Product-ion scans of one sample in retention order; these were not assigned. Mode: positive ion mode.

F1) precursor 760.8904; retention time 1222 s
158.979, 14.9%; 177.957, 3.3%; 195.145, 3.3%; 211.113, 4.2%; 216.943, 47.4%; 218.934, 15.3%; 226.973, 100.0%; 227.976, 6.5%; 234.914, 3.2%; 283.013, 4.1%; 284.933, 3.9%; 294.981, 3.9%; 352.872, 5.5%; 352.936, 15.3%; 353.934, 3.3%; 354.937, 4.9%; 362.955, 7.1%; 364.960, 3.8%; 399.232, 3.1%; 420.929, 8.1%; 422.937, 4.4%; 430.954, 6.5%; 443.273, 3.4%; 465.252, 3.6%; 466.263, 3.8%; 548.880, 3.5%; 673.564, 4.6%; 758.588, 4.4%

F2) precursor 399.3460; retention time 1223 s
97.069, 4.7%; 103.020, 4.8%; 119.093, 4.6%; 154.894, 3.6%; 185.077, 5.7%; 193.026, 3.7%; 196.999, 4.6%; 211.174, 4.2%; 258.082, 5.3%; 269.136, 4.3%; 273.171, 5.4%; 283.297, 4.4%; 291.167, 4.3%; 291.203, 8.0%; 296.325, 4.7%; 319.330, 3.7%; 336.255, 14.9%; 337.267, 10.6%; 338.267, 3.6%; 397.325, 4.4%; 399.343, 100.0%

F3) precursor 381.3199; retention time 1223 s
112.086, 14.5%; 126.104, 32.5%; 137.088, 6.1%; 164.119, 5.1%; 175.049, 5.8%; 178.100, 20.7%; 180.120, 16.7%; 182.128, 5.7%; 206.137, 18.5%; 216.147, 6.0%; 225.181, 28.2%; 226.183, 16.3%; 233.137, 6.4%; 234.133, 52.5%; 235.137, 5.5%; 236.153, 15.2%; 263.164, 13.5%; 263.204, 6.2%; 264.165, 6.7%; 279.199, 19.8%; 291.197, 74.6%; 292.193, 10.7%; 293.204, 14.9%; 322.242, 6.4%; 323.256, 5.5%; 336.259, 100.0%; 337.271, 9.5%; 381.321, 91.1%

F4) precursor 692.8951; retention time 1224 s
140.082, 7.0%; 156.057, 6.8%; 158.978, 23.3%; 165.007, 4.1%; 176.173, 4.4%; 216.943, 37.5%; 218.937, 15.9%; 226.972, 100.0%; 227.978, 4.0%; 228.978, 3.9%; 236.979, 4.9%; 239.266, 5.1%; 287.044, 4.9%; 293.970, 4.3%; 320.336, 3.7%; 352.931, 13.2%; 354.046, 3.9%; 354.923, 8.1%; 355.040, 3.8%; 365.183, 4.3%; 377.285, 4.6%; 419.918, 4.4%; 430.956, 4.1%; 549.536, 22.6%; 550.551, 14.6%; 551.559, 9.5%; 567.048, 4.0%; 664.987, 3.9%

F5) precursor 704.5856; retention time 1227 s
111.123, 4.1%; 123.128, 3.5%; 127.160, 3.6%; 135.133, 4.6%; 140.080, 5.0%; 158.977, 7.3%; 200.966, 6.3%; 226.974, 28.2%; 233.246, 3.8%; 239.255, 3.9%; 294.304, 10.1%; 295.306, 4.4%; 325.299, 5.7%; 327.042, 3.5%; 355.105, 3.7%; 362.961, 7.3%; 383.145, 3.5%; 403.292, 3.4%; 516.176, 4.6%; 516.864, 3.5%; 550.397, 3.3%; 563.557, 100.0%; 564.557, 37.6%; 565.564, 7.8%; 573.076, 3.7%; 604.356, 3.7%; 698.801, 4.1%; 702.484, 5.1%

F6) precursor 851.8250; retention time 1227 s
140.081, 6.8%; 156.067, 5.6%; 165.052, 5.3%; 190.045, 4.9%; 237.238, 5.0%; 252.053, 5.7%; 257.165, 4.5%; 289.135, 4.6%; 299.297, 5.0%; 354.127, 4.8%; 359.322, 16.9%; 495.346, 4.5%; 535.532, 5.9%; 536.530, 6.2%; 549.526, 6.3%; 553.544, 7.9%; 554.539, 5.1%; 559.275, 4.9%; 595.555, 13.6%; 596.559, 4.9%; 599.543, 4.8%; 613.576, 8.8%; 641.062, 4.6%; 650.241, 4.9%; 791.793, 17.5%; 792.789, 7.7%; 793.805, 8.5%; 851.819, 100.0%

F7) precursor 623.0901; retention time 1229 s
287.974, 4.1%; 289.962, 4.2%; 311.981, 4.5%; 329.993, 5.0%; 331.986, 9.3%; 333.978, 7.8%; 351.991, 4.1%; 352.984, 4.6%; 353.987, 4.4%; 394.008, 16.5%; 396.003, 4.3%; 414.012, 11.9%; 416.011, 12.0%; 416.994, 4.3%; 456.028, 17.2%; 458.029, 6.0%; 476.038, 14.7%; 478.035, 27.0%; 479.036, 4.7%; 494.059, 5.1%; 540.055, 77.9%; 541.051, 11.0%; 558.069, 28.6%; 559.068, 8.2%; 560.079, 3.9%; 623.088, 100.0%

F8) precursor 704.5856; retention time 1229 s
95.094, 4.2%; 109.109, 2.9%; 121.111, 7.4%; 128.965, 3.9%; 135.055, 3.0%; 163.162, 5.3%; 191.192, 3.5%; 226.979, 4.4%; 232.012, 2.9%; 239.257, 12.2%; 241.269, 3.6%; 251.266, 2.9%; 272.251, 3.3%; 282.304, 3.7%; 294.303, 8.8%; 313.306, 5.5%; 313.953, 3.2%; 325.300, 4.0%; 358.979, 2.9%; 395.313, 3.4%; 403.307, 3.2%; 436.325, 3.8%; 561.544, 3.4%; 563.554, 100.0%; 564.429, 3.0%; 564.559, 45.0%; 565.553, 11.3%; 687.269, 3.0%

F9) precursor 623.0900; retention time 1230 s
269.966, 4.8%; 331.983, 11.5%; 349.992, 5.0%; 351.990, 4.3%; 353.991, 4.4%; 394.005, 11.7%; 414.017, 11.8%; 416.008, 8.5%; 456.032, 14.3%; 458.041, 3.7%; 476.038, 12.2%; 478.032, 25.8%; 540.058, 74.0%; 541.061, 9.4%; 558.069, 25.4%; 623.090, 100.0%

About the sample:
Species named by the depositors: Colostethus panamansis
Instrument: maXis
Sample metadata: setting: ventral skin; extract: ethyl acetate; medium: R2A broth
Title: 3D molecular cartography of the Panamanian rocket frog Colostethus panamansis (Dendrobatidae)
